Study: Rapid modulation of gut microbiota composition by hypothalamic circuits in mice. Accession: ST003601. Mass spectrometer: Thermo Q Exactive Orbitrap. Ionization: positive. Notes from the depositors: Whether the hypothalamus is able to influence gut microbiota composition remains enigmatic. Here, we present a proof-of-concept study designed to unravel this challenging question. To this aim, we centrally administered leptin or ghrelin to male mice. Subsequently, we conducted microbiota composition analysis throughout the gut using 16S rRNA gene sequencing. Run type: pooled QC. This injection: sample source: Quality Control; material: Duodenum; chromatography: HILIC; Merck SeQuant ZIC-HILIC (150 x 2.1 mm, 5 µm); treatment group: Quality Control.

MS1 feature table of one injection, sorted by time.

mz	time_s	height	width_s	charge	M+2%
118.0862	393	9.2e5	20	-	-
790.5373	393	6.3e5	13	1	-
164.0739	393	4.2e5	13	-	-
400.2689	393	2.6e5	13	-	-
359.1918	393	1.3e5	13	-	-
470.3840	393	1.2e5	13	-	-
806.6029	393	9.9e4	20	-	-
83.0679	393	8.6e4	43	-	-
61.0287	393	8.5e4	43	-	-
398.2541	393	2.9e4	20	-	-
112.0757	393	2.7e4	49	-	-
766.5374	396	1.5e6	13	1	-
302.3049	396	3.5e5	20	1	-
316.2116	396	1.6e5	13	-	-
782.5673	396	1.3e5	13	1	-
468.3684	396	7.0e4	13	-	-
217.1546	400	6.1e5	20	1	-
754.5705	400	4.6e5	17	1	-
298.1141	400	3.4e5	10	-	-
146.0964	400	3.2e5	13	-	-
728.5578	400	2.5e5	17	1	-
782.6035	400	2.1e5	17	1	-
300.1992	400	1.8e5	13	-	-
796.5833	400	1.5e5	17	1	-
876.5568	400	6.1e4	13	-	-
144.0807	400	3.6e4	16	-	-
83.0579	403	1.0e6	27	-	-
358.2695	403	9.0e5	13	-	-
82.0481	403	4.7e5	16	-	-
700.5270	403	3.7e5	13	-	-
83.0412	403	2.5e5	20	-	-
738.5067	403	1.0e5	10	-	-
702.5407	403	9.3e4	13	-	-
258.1698	403	4.4e4	13	-	-
83.0803	406	4.2e5	23	-	-
440.3368	406	3.8e5	16	1	-
730.5373	406	2.7e5	10	-	-
714.5065	406	1.3e5	13	-	-
263.2366	406	3.4e4	36	-	-
444.3684	410	2.9e5	16	1	-
